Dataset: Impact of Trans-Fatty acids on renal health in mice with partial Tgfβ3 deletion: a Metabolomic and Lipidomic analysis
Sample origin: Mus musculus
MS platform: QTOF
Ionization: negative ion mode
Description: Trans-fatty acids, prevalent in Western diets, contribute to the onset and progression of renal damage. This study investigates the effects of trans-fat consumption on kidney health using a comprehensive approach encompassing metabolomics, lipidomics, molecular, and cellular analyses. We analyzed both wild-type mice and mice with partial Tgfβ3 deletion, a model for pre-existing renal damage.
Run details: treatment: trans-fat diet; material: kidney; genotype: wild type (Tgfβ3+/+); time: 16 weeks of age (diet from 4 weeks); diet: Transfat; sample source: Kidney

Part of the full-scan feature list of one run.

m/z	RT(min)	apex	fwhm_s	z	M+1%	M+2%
373.954	8.80	8.6e3	181	-	-	-
458.003	9.17	7.3e3	450	-	-	-
309.964	9.22	7.3e3	469	-	-	-
338.984	9.24	5.5e3	458	-	-	-
948.990	9.30	5.2e3	6	2	105	-
102.949	9.40	8.8e3	447	-	-	-
521.324	9.42	5.0e4	12	1	31	6
887.671	9.42	1.4e4	10	1	61	21
101.941	9.42	1.1e4	37	-	-	-
519.327	9.42	1.1e4	12	1	32	-
118.993	9.42	5.5e3	23	-	-	-
485.274	9.42	5.2e3	13	-	-	-
495.324	9.42	4.6e3	11	1	36	-
158.979	9.42	4.5e3	194	-	-	-
514.276	9.42	4.4e3	10	1	49	-
93.909	9.42	4.4e3	21	-	-	-
531.239	9.42	4.3e3	11	1	32	44
547.323	9.44	1.0e5	13	1	31	6
566.248	9.44	5.0e4	13	1	33	35
558.216	9.44	1.6e4	19	-	-	-
174.956	9.44	1.5e4	443	-	-	-
206.973	9.44	1.5e4	163	-	-	-
576.276	9.44	1.2e4	13	1	39	9
91.912	9.44	1.2e4	19	-	-	-
162.983	9.44	1.1e4	57	-	-	-
994.936	9.44	1.1e4	140	-	-	-
146.939	9.45	8.7e3	303	1	7	-
533.343	9.45	8.3e3	13	1	36	10
557.221	9.45	7.6e3	19	-	-	-
190.929	9.45	6.8e3	303	-	-	-
134.988	9.45	6.6e3	35	-	-	-
178.978	9.47	6.0e3	505	-	-	-
145.931	9.49	6.2e3	209	-	-	-
556.218	9.52	2.5e4	19	-	-	-
559.218	9.52	5.4e3	21	-	-	-
776.500	10.02	6.9e4	14	1	44	16
904.600	10.17	2.5e4	15	1	56	16
116.929	10.42	7.8e3	1060	-	-	-
281.010	10.47	7.3e3	158	-	-	-
375.951	10.57	4.4e3	151	-	-	-
329.030	10.60	4.4e3	157	-	-	-
794.509	10.75	5.3e3	14	1	46	23
922.610	10.87	1.4e4	13	1	54	20
719.534	10.89	9.5e3	21	-	-	-
876.604	10.89	5.1e3	13	1	52	20
355.029	10.99	9.9e3	155	-	-	-
1068.668	11.12	1.3e4	12	1	57	21
865.502	11.25	4.6e3	16	1	51	19
778.516	11.29	9.6e4	13	1	41	15
813.537	11.32	1.0e4	32	1	46	13
685.529	11.35	5.3e3	29	1	45	-
745.552	11.37	1.5e5	29	1	40	-
906.616	11.37	4.3e4	13	1	49	16
817.502	11.49	6.4e3	36	1	55	-
793.502	11.54	5.3e3	36	1	48	-
769.502	11.57	5.2e3	52	1	49	-
733.550	11.72	1.3e4	25	-	-	-
125.873	11.74	6.0e3	167	-	-	-
458.003	11.79	8.3e3	234	-	-	-
734.553	11.79	6.1e3	24	-	-	-
328.956	11.84	4.3e3	153	-	-	-
383.983	11.89	2.5e4	240	-	-	-
532.021	11.92	5.3e3	235	-	-	-
373.954	11.97	9.1e3	154	-	-	-
294.994	12.09	4.7e3	240	-	-	-
744.563	12.10	1.2e4	13	-	-	-
580.496	12.20	5.6e4	15	1	36	8
338.984	12.22	6.3e3	242	-	-	-
384.984	12.32	6.9e3	237	-	-	-
679.411	12.34	8.5e3	22	1	45	-
867.518	12.34	4.8e3	31	-	-	-
737.535	12.42	7.5e3	26	-	-	-
747.569	12.44	1.1e6	24	1	44	9
815.554	12.44	6.3e4	25	1	43	11
878.514	12.44	7.8e3	25	1	48	16
687.545	12.45	3.2e4	23	1	40	10
883.538	12.45	1.4e4	41	1	49	-
892.489	12.45	1.3e4	28	1	88	37
799.532	12.45	7.6e3	27	-	-	-
877.523	12.45	6.4e3	24	-	-	-
807.505	12.47	6.1e3	27	1	47	-
843.515	12.47	4.9e3	31	-	-	-
895.496	12.47	4.6e3	24	1	40	-
828.095	12.47	4.5e3	221	-	-	-
819.516	12.60	9.9e3	36	1	53	-
774.529	12.64	9.3e3	55	1	48	-
760.492	12.72	1.1e4	24	1	53	-
795.518	12.72	5.9e3	32	1	52	-
309.963	12.74	8.4e3	248	-	-	-
264.965	12.75	4.4e3	248	-	-	-
771.518	12.77	9.8e3	39	1	50	15
712.492	12.82	5.9e3	33	1	47	15
736.492	12.84	1.9e4	27	1	45	13
750.530	12.84	1.3e4	31	-	-	-
881.519	12.85	4.3e4	15	1	49	-
751.533	12.89	5.5e3	30	-	-	-
833.519	12.94	2.3e4	20	1	50	16
848.545	12.95	2.5e4	27	1	49	-
769.502	12.99	8.2e3	30	-	-	-
857.520	13.00	1.1e5	15	1	45	13
